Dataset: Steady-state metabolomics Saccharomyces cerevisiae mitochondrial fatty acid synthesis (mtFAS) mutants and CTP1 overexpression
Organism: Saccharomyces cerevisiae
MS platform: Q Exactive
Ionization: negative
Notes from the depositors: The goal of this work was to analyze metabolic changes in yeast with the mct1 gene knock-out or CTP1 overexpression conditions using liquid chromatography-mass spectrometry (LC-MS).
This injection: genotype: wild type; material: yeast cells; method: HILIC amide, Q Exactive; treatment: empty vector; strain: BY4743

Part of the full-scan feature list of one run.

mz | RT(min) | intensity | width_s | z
280.952 | 6.98 | 1.4e6 | 3 | -
115.040 | 6.98 | 2.4e6 | 2 | -
113.061 | 6.98 | 1.8e6 | 2 | -
129.033 | 6.98 | 1.8e6 | 5 | -
83.025 | 6.99 | 4.7e6 | 2 | -
82.030 | 6.99 | 2.6e6 | 3 | -
297.086 | 6.99 | 1.5e6 | 7 | -
281.112 | 7.00 | 2.1e6 | 6 | -
219.020 | 7.00 | 1.5e6 | 6 | -
109.041 | 7.01 | 8.0e6 | 1 | -
455.189 | 7.01 | 2.3e6 | 7 | -
82.041 | 7.01 | 1.6e6 | 5 | -
360.108 | 7.01 | 4.9e6 | 7 | -
365.103 | 7.01 | 1.8e6 | 7 | -
287.052 | 7.01 | 6.0e6 | 4 | -
131.085 | 7.01 | 5.8e6 | 9 | -
228.960 | 7.01 | 2.8e6 | 2 | -
131.095 | 7.02 | 9.6e6 | 8 | -
160.052 | 7.02 | 3.8e6 | 16 | -
187.063 | 7.02 | 3.7e6 | 14 | -
363.107 | 7.02 | 3.7e6 | 9 | -
121.041 | 7.02 | 3.6e6 | 16 | -
198.079 | 7.02 | 3.6e6 | 15 | -
169.052 | 7.02 | 2.4e6 | 4 | -
216.089 | 7.02 | 2.3e6 | 4 | -
125.036 | 7.02 | 2.0e6 | 6 | -
212.095 | 7.02 | 1.9e6 | 4 | -
145.052 | 7.02 | 7.1e6 | 16 | -
131.037 | 7.02 | 6.1e6 | 8 | -
118.042 | 7.02 | 5.9e6 | 17 | -
105.046 | 7.02 | 5.3e6 | 17 | -
121.052 | 7.02 | 4.3e6 | 4 | -
90.010 | 7.02 | 3.5e6 | 8 | -
92.026 | 7.02 | 3.4e6 | 16 | -
150.068 | 7.02 | 3.3e6 | 17 | -
116.026 | 7.02 | 3.2e6 | 16 | -
147.068 | 7.02 | 2.9e6 | 17 | -
379.118 | 7.02 | 2.8e6 | 7 | -
173.047 | 7.02 | 2.8e6 | 6 | -
119.025 | 7.02 | 2.7e6 | 16 | -
89.015 | 7.02 | 2.5e6 | 13 | -
401.095 | 7.02 | 2.2e6 | 2 | -
242.003 | 7.02 | 2.1e6 | 3 | -
108.021 | 7.02 | 1.8e6 | 11 | -
110.036 | 7.02 | 1.8e6 | 5 | -
151.052 | 7.02 | 1.4e6 | 4 | -
453.191 | 7.03 | 4.6e6 | 7 | -
93.010 | 7.03 | 2.9e6 | 15 | -
128.072 | 7.03 | 2.6e6 | 7 | -
82.030 | 7.03 | 2.6e6 | 3 | -
120.021 | 7.03 | 2.0e6 | 2 | -
317.102 | 7.03 | 6.2e6 | 8 | -
132.092 | 7.03 | 5.2e6 | 10 | 1
319.097 | 7.03 | 2.6e6 | 8 | -
96.960 | 7.03 | 2.4e6 | 7 | -
169.099 | 7.03 | 2.2e6 | 2 | -
188.093 | 7.03 | 2.1e6 | 4 | -
146.083 | 7.03 | 1.6e6 | 4 | -
162.078 | 7.03 | 1.6e6 | 4 | -
209.950 | 7.04 | 6.9e6 | 3 | -
136.892 | 7.04 | 5.6e6 | 4 | -
194.906 | 7.04 | 3.8e6 | 1 | -
98.025 | 7.04 | 3.4e6 | 5 | -
162.068 | 7.04 | 3.3e6 | 15 | -
135.895 | 7.04 | 2.8e6 | 5 | -
137.036 | 7.04 | 2.2e6 | 8 | -
161.047 | 7.04 | 2.1e6 | 14 | -
183.041 | 7.04 | 2.0e6 | 3 | -
126.020 | 7.04 | 2.0e6 | 1 | -
174.068 | 7.04 | 1.9e6 | 6 | -
199.063 | 7.04 | 1.7e6 | 11 | -
247.094 | 7.04 | 1.7e6 | 5 | -
138.068 | 7.04 | 1.6e6 | 4 | -
225.090 | 7.04 | 1.6e6 | 13 | -
240.089 | 7.04 | 1.6e6 | 4 | -
152.047 | 7.04 | 1.5e6 | 4 | -
255.100 | 7.04 | 1.5e6 | 5 | -
134.048 | 7.04 | 1.4e6 | 9 | -
225.966 | 7.04 | 1.4e6 | 2 | -
99.926 | 7.04 | 2.4e6 | 4 | -
205.073 | 7.04 | 1.7e6 | 12 | -
237.089 | 7.04 | 1.4e6 | 8 | -
107.037 | 7.05 | 6.8e6 | 14 | -
100.934 | 7.05 | 5.3e6 | 2 | -
128.031 | 7.05 | 1.4e6 | 1 | -
171.068 | 7.05 | 7.8e6 | 17 | 1
157.052 | 7.05 | 7.5e6 | 14 | -
186.079 | 7.05 | 3.5e6 | 16 | -
133.052 | 7.05 | 3.5e6 | 14 | -
156.057 | 7.05 | 2.7e6 | 13 | -
173.083 | 7.05 | 2.4e6 | 17 | -
177.078 | 7.05 | 2.3e6 | 11 | -
196.063 | 7.05 | 2.2e6 | 6 | -
130.098 | 7.05 | 2.2e6 | 2 | -
201.078 | 7.05 | 2.0e6 | 14 | -
184.063 | 7.05 | 1.8e6 | 5 | -
155.037 | 7.05 | 1.8e6 | 7 | -
161.084 | 7.05 | 1.6e6 | 5 | -
119.062 | 7.05 | 1.5e6 | 13 | -
120.057 | 7.05 | 6.7e6 | 20 | -
183.068 | 7.05 | 2.9e6 | 15 | -
189.078 | 7.05 | 2.8e6 | 16 | -
172.063 | 7.05 | 2.7e6 | 7 | -
146.073 | 7.05 | 2.7e6 | 17 | -
185.083 | 7.05 | 2.6e6 | 14 | -
214.074 | 7.05 | 2.2e6 | 10 | -
362.103 | 7.05 | 1.9e6 | 6 | -
164.047 | 7.05 | 1.8e6 | 19 | -
172.052 | 7.05 | 1.5e6 | 8 | -
283.164 | 7.06 | 8.7e6 | 7 | 1
91.030 | 7.06 | 8.6e6 | 12 | -
148.052 | 7.06 | 6.0e6 | 5 | -
134.036 | 7.06 | 5.6e6 | 17 | -
377.123 | 7.06 | 5.5e6 | 8 | 1
122.036 | 7.06 | 5.0e6 | 15 | -
83.025 | 7.06 | 5.0e6 | 2 | -
130.096 | 7.06 | 5.0e6 | 1 | -
124.052 | 7.06 | 4.3e6 | 15 | -
136.052 | 7.06 | 4.2e6 | 15 | 1
107.026 | 7.06 | 2.9e6 | 9 | -
146.036 | 7.06 | 2.8e6 | 15 | -
202.074 | 7.06 | 2.7e6 | 8 | -
414.246 | 7.06 | 2.1e6 | 7 | 1
132.868 | 7.06 | 2.0e6 | 6 | -
172.098 | 7.06 | 2.0e6 | 6 | -
178.062 | 7.06 | 1.8e6 | 9 | -
179.058 | 7.06 | 1.7e6 | 3 | -
110.025 | 7.06 | 1.6e6 | 4 | -
99.020 | 7.06 | 1.5e6 | 6 | -
108.057 | 7.06 | 1.5e6 | 16 | -
109.041 | 7.06 | 9.0e6 | 3 | -
299.138 | 7.06 | 6.3e6 | 8 | 1
95.025 | 7.06 | 2.6e6 | 18 | -
228.089 | 7.06 | 1.8e6 | 4 | -
200.094 | 7.06 | 1.6e6 | 11 | -
117.929 | 7.06 | 1.5e6 | 3 | -
163.063 | 7.07 | 3.7e6 | 17 | -
123.057 | 7.07 | 2.7e6 | 36 | -
133.041 | 7.07 | 2.3e6 | 17 | -
82.030 | 7.07 | 2.1e6 | 2 | -
213.090 | 7.07 | 1.6e6 | 4 | -
190.074 | 7.07 | 1.4e6 | 7 | -
343.173 | 7.07 | 1.4e6 | 11 | -
130.077 | 7.07 | 1.5e6 | 3 | -
82.041 | 7.08 | 1.4e6 | 2 | -
130.041 | 7.08 | 9.3e6 | 2 | -
83.025 | 7.08 | 6.3e6 | 6 | -
130.094 | 7.09 | 3.4e6 | 4 | -
116.929 | 7.09 | 8.7e6 | 2 | -
82.030 | 7.10 | 1.8e6 | 5 | -
148.052 | 7.12 | 5.6e6 | 14 | -
159.068 | 7.12 | 5.0e6 | 17 | -
144.057 | 7.12 | 4.0e6 | 18 | -
107.045 | 7.12 | 3.0e6 | 15 | -
210.079 | 7.12 | 2.6e6 | 9 | -
142.041 | 7.12 | 2.0e6 | 17 | -
158.073 | 7.12 | 1.6e6 | 7 | -
212.090 | 7.13 | 1.4e6 | 9 | -
132.057 | 7.14 | 9.3e6 | 19 | -
115.031 | 7.14 | 1.6e6 | 17 | -
130.084 | 7.15 | 5.5e6 | 3 | -
107.026 | 7.17 | 2.4e6 | 13 | -
110.036 | 7.17 | 1.4e6 | 12 | -
130.041 | 7.17 | 7.7e6 | 8 | -
151.061 | 7.18 | 1.6e6 | 12 | -
82.030 | 7.19 | 1.5e6 | 3 | -
130.083 | 7.23 | 4.3e6 | 7 | -
109.041 | 7.23 | 7.3e6 | 2 | -
282.084 | 7.23 | 9.2e6 | 11 | 1
91.030 | 7.26 | 7.4e6 | 5 | -
109.041 | 7.26 | 6.8e6 | 6 | -
83.025 | 7.26 | 4.4e6 | 2 | -
130.083 | 7.29 | 3.8e6 | 6 | -
130.084 | 7.32 | 4.4e6 | 2 | -
83.025 | 7.34 | 3.7e6 | 4 | 1
242.003 | 7.35 | 2.0e6 | 11 | -
109.041 | 7.35 | 6.2e6 | 5 | -
219.078 | 7.35 | 4.5e6 | 12 | -
82.030 | 7.39 | 1.4e6 | 6 | -
157.026 | 7.40 | 8.4e6 | 11 | -
130.041 | 7.40 | 5.9e6 | 16 | -
231.099 | 7.40 | 3.0e6 | 16 | -
83.025 | 7.41 | 3.8e6 | 5 | -
109.041 | 7.45 | 4.9e6 | 3 | -
109.041 | 7.50 | 5.1e6 | 3 | -
176.039 | 7.50 | 1.6e6 | 10 | -
299.068 | 7.51 | 2.1e6 | 12 | -
83.025 | 7.51 | 3.2e6 | 6 | -
150.040 | 7.52 | 2.3e6 | 12 | -
319.077 | 7.52 | 1.8e6 | 8 | -
100.041 | 7.52 | 2.1e6 | 11 | -
187.073 | 7.55 | 2.1e6 | 11 | -
308.099 | 7.56 | 2.8e6 | 14 | 1
115.921 | 7.56 | 1.9e6 | 13 | -
109.041 | 7.58 | 5.3e6 | 4 | -
83.025 | 7.58 | 3.7e6 | 2 | -
228.960 | 7.61 | 1.4e6 | 8 | 1
134.895 | 7.61 | 9.5e6 | 11 | -
109.041 | 7.61 | 5.4e6 | 18 | -
209.950 | 7.61 | 3.9e6 | 8 | -
136.892 | 7.61 | 2.9e6 | 11 | -
295.034 | 7.61 | 2.0e6 | 10 | -
279.060 | 7.63 | 5.6e6 | 11 | -
213.013 | 7.63 | 3.6e6 | 18 | -
83.025 | 7.64 | 2.8e6 | 1 | -
83.025 | 7.67 | 2.6e6 | 2 | -
199.038 | 7.73 | 9.0e6 | 16 | -
83.025 | 7.74 | 2.7e6 | 5 | 1
83.025 | 7.78 | 2.2e6 | 1 | -
201.026 | 7.83 | 3.7e6 | 39 | 1
83.025 | 7.83 | 2.5e6 | 6 | -
111.020 | 7.84 | 1.8e6 | 9 | -
187.109 | 7.87 | 2.0e6 | 8 | 1
265.044 | 7.90 | 7.7e6 | 11 | -
111.020 | 7.90 | 3.5e6 | 4 | -
83.025 | 7.93 | 2.4e6 | 3 | -
93.035 | 7.95 | 2.9e6 | 10 | -
119.051 | 7.96 | 4.1e6 | 9 | -
249.981 | 7.96 | 6.6e6 | 7 | -
111.020 | 7.96 | 5.7e6 | 5 | 1
134.895 | 7.96 | 4.7e6 | 17 | -
279.992 | 7.96 | 4.7e6 | 6 | 1
326.125 | 7.96 | 4.7e6 | 9 | 1
217.992 | 7.96 | 4.0e6 | 7 | 1
194.906 | 7.96 | 2.3e6 | 8 | -
421.079 | 7.96 | 2.1e6 | 11 | 1
287.052 | 7.96 | 2.1e6 | 9 | 1
281.018 | 7.96 | 1.6e6 | 9 | -
564.184 | 7.96 | 1.5e6 | 9 | -
236.002 | 7.97 | 1.7e6 | 3 | -
116.929 | 7.97 | 7.3e6 | 1 | -
208.062 | 7.97 | 2.7e6 | 13 | -
115.921 | 7.97 | 1.8e6 | 7 | -
122.036 | 7.97 | 1.8e6 | 4 | -
116.075 | 7.97 | 2.7e6 | 5 | -
365.135 | 7.97 | 2.2e6 | 11 | -
384.126 | 7.98 | 2.4e6 | 9 | -
417.060 | 7.98 | 1.6e6 | 8 | 1
185.093 | 7.99 | 1.6e6 | 8 | -
187.073 | 8.00 | 5.7e6 | 7 | -
136.892 | 8.00 | 1.6e6 | 16 | -
111.020 | 8.00 | 4.3e6 | 3 | -
180.060 | 8.01 | 1.4e6 | 3 | -
180.072 | 8.02 | 5.7e6 | 7 | -
130.091 | 8.03 | 4.4e6 | 1 | -
132.868 | 8.03 | 2.5e6 | 11 | -
117.075 | 8.06 | 8.9e6 | 12 | -
180.073 | 8.06 | 4.5e6 | 6 | -
83.025 | 8.06 | 3.4e6 | 4 | -
144.067 | 8.07 | 2.7e6 | 8 | 1
130.041 | 8.10 | 9.8e6 | 7 | -
132.057 | 8.10 | 9.2e6 | 11 | -
171.068 | 8.10 | 6.5e6 | 13 | 1
131.037 | 8.10 | 4.6e6 | 4 | 1
156.057 | 8.10 | 2.4e6 | 11 | -
146.073 | 8.10 | 2.4e6 | 15 | -
173.083 | 8.10 | 2.1e6 | 11 | -
169.052 | 8.10 | 1.7e6 | 11 | -
115.031 | 8.10 | 1.6e6 | 11 | -
115.040 | 8.13 | 6.8e6 | 7 | 1
355.136 | 8.13 | 2.4e6 | 10 | -
85.066 | 8.13 | 1.8e6 | 8 | -
131.072 | 8.13 | 1.5e6 | 7 | -
607.271 | 8.13 | 1.8e6 | 8 | 1
116.074 | 8.14 | 3.0e6 | 5 | -
113.061 | 8.14 | 3.9e6 | 7 | -
242.960 | 8.14 | 2.0e6 | 4 | -
197.076 | 8.14 | 2.0e6 | 4 | -
121.030 | 8.14 | 1.7e6 | 19 | -
109.041 | 8.15 | 8.5e6 | 9 | -
91.030 | 8.15 | 8.5e6 | 7 | 1
131.037 | 8.15 | 5.4e6 | 3 | -
185.083 | 8.15 | 2.0e6 | 13 | -
392.066 | 8.16 | 8.6e6 | 6 | 1
278.981 | 8.16 | 5.0e6 | 4 | -
339.069 | 8.16 | 2.7e6 | 5 | -
155.047 | 8.16 | 2.7e6 | 14 | -
244.130 | 8.16 | 2.4e6 | 4 | -
248.078 | 8.16 | 2.4e6 | 6 | -
383.059 | 8.16 | 2.4e6 | 4 | -
233.078 | 8.16 | 2.3e6 | 4 | -
173.057 | 8.16 | 2.2e6 | 4 | -
379.172 | 8.16 | 1.5e6 | 3 | -
130.082 | 8.17 | 2.5e6 | 3 | -
154.063 | 8.17 | 2.2e6 | 6 | -
282.065 | 8.17 | 1.9e6 | 4 | -
356.044 | 8.17 | 1.6e6 | 4 | -
120.057 | 8.17 | 6.7e6 | 13 | -
144.057 | 8.17 | 4.2e6 | 12 | -
123.057 | 8.17 | 2.6e6 | 19 | -
82.041 | 8.17 | 1.4e6 | 9 | -
107.045 | 8.18 | 3.2e6 | 11 | -
107.026 | 8.18 | 2.7e6 | 15 | -
142.041 | 8.18 | 1.8e6 | 12 | -
429.199 | 8.19 | 7.6e6 | 5 | 1
296.135 | 8.19 | 5.7e6 | 7 | -
202.114 | 8.19 | 4.7e6 | 2 | -
237.089 | 8.19 | 3.6e6 | 6 | -
435.199 | 8.19 | 3.5e6 | 2 | -
638.200 | 8.19 | 3.4e6 | 4 | -
642.206 | 8.19 | 3.0e6 | 2 | 1
365.136 | 8.19 | 2.9e6 | 6 | -
480.189 | 8.19 | 2.6e6 | 2 | -
124.008 | 8.19 | 1.9e6 | 6 | -
212.094 | 8.19 | 1.7e6 | 17 | -
305.045 | 8.19 | 1.7e6 | 8 | -
607.256 | 8.19 | 1.5e6 | 3 | -
136.052 | 8.20 | 3.8e6 | 19 | -
146.036 | 8.20 | 3.0e6 | 15 | -
173.047 | 8.20 | 3.0e6 | 10 | -
121.041 | 8.20 | 2.9e6 | 8 | -
133.052 | 8.20 | 2.8e6 | 13 | -
160.052 | 8.20 | 2.8e6 | 20 | -
214.074 | 8.20 | 2.7e6 | 16 | -
162.068 | 8.20 | 2.5e6 | 19 | -
130.081 | 8.20 | 2.1e6 | 1 | -
227.112 | 8.20 | 1.9e6 | 1 | -
82.030 | 8.20 | 1.8e6 | 14 | -
220.083 | 8.20 | 1.8e6 | 4 | -
199.063 | 8.20 | 1.8e6 | 10 | -
603.244 | 8.20 | 1.7e6 | 3 | -
152.047 | 8.20 | 1.5e6 | 16 | -
336.076 | 8.20 | 1.5e6 | 5 | -
158.036 | 8.20 | 1.5e6 | 19 | -
226.074 | 8.20 | 1.4e6 | 5 | -
107.037 | 8.20 | 9.3e6 | 7 | -
109.041 | 8.20 | 8.0e6 | 8 | -
105.046 | 8.20 | 4.6e6 | 13 | -
159.068 | 8.20 | 4.5e6 | 11 | -
124.052 | 8.20 | 4.0e6 | 12 | -
184.063 | 8.20 | 1.8e6 | 11 | -
225.090 | 8.20 | 1.8e6 | 8 | -
91.030 | 8.21 | 7.6e6 | 7 | -
93.010 | 8.21 | 3.0e6 | 15 | -
71.016 | 8.21 | 3.9e6 | 4 | -
117.929 | 8.22 | 6.2e6 | 2 | -
267.146 | 8.22 | 6.2e6 | 5 | -
361.134 | 8.22 | 5.4e6 | 11 | -
114.934 | 8.22 | 2.9e6 | 3 | -
115.077 | 8.22 | 2.9e6 | 5 | -
110.098 | 8.22 | 2.8e6 | 3 | -
294.145 | 8.22 | 2.6e6 | 7 | -
234.135 | 8.22 | 2.3e6 | 4 | -
145.062 | 8.22 | 2.2e6 | 1 | -
152.108 | 8.22 | 2.0e6 | 11 | -
189.088 | 8.22 | 1.8e6 | 5 | -
292.150 | 8.22 | 1.6e6 | 1 | -
156.103 | 8.22 | 1.6e6 | 2 | -
192.034 | 8.22 | 1.6e6 | 1 | -
118.927 | 8.22 | 1.5e6 | 12 | -
377.157 | 8.23 | 3.5e6 | 4 | -
222.077 | 8.23 | 3.4e6 | 8 | -
284.162 | 8.23 | 3.4e6 | 5 | -
388.119 | 8.23 | 3.0e6 | 3 | -
298.130 | 8.23 | 2.3e6 | 4 | -
179.063 | 8.23 | 2.1e6 | 5 | -
256.119 | 8.23 | 2.0e6 | 3 | -
96.082 | 8.23 | 1.7e6 | 2 | -
311.100 | 8.23 | 5.7e6 | 8 | 1
150.068 | 8.23 | 3.4e6 | 2 | -
187.063 | 8.23 | 3.0e6 | 17 | -
198.079 | 8.23 | 2.6e6 | 13 | -
262.093 | 8.23 | 2.2e6 | 3 | -
177.078 | 8.23 | 2.2e6 | 7 | -
312.093 | 8.23 | 2.1e6 | 2 | -
210.079 | 8.23 | 2.1e6 | 15 | -
371.194 | 8.23 | 2.0e6 | 3 | -
188.058 | 8.23 | 1.9e6 | 6 | -
641.207 | 8.23 | 1.6e6 | 2 | -
264.055 | 8.23 | 1.4e6 | 2 | -
133.041 | 8.24 | 2.3e6 | 11 | -
183.068 | 8.24 | 2.3e6 | 11 | -
216.089 | 8.24 | 2.1e6 | 19 | -
174.068 | 8.24 | 1.7e6 | 14 | -
92.026 | 8.24 | 2.8e6 | 17 | -
95.025 | 8.24 | 2.4e6 | 16 | -
129.050 | 8.25 | 8.9e6 | 2 | -
108.021 | 8.25 | 2.6e6 | 18 | -
131.047 | 8.25 | 7.0e6 | 3 | -
190.055 | 8.25 | 6.2e6 | 6 | -
232.065 | 8.25 | 5.8e6 | 3 | -
260.078 | 8.25 | 4.5e6 | 7 | -
250.076 | 8.25 | 4.2e6 | 7 | -
245.122 | 8.25 | 3.5e6 | 4 | -
144.031 | 8.25 | 3.3e6 | 6 | -
274.105 | 8.25 | 3.1e6 | 4 | -
235.073 | 8.25 | 2.7e6 | 10 | -
131.085 | 8.25 | 2.6e6 | 3 | -
202.116 | 8.25 | 2.2e6 | 3 | -
132.868 | 8.25 | 1.6e6 | 6 | -
100.041 | 8.25 | 1.4e6 | 9 | -
127.052 | 8.25 | 2.0e6 | 8 | -
191.020 | 8.26 | 3.1e6 | 4 | -
163.025 | 8.26 | 1.7e6 | 3 | -
173.039 | 8.27 | 9.5e6 | 9 | -
221.068 | 8.27 | 4.9e6 | 10 | -
216.036 | 8.27 | 3.5e6 | 8 | -
263.079 | 8.27 | 1.8e6 | 12 | -
353.157 | 8.27 | 1.8e6 | 5 | -
157.052 | 8.28 | 7.5e6 | 15 | -
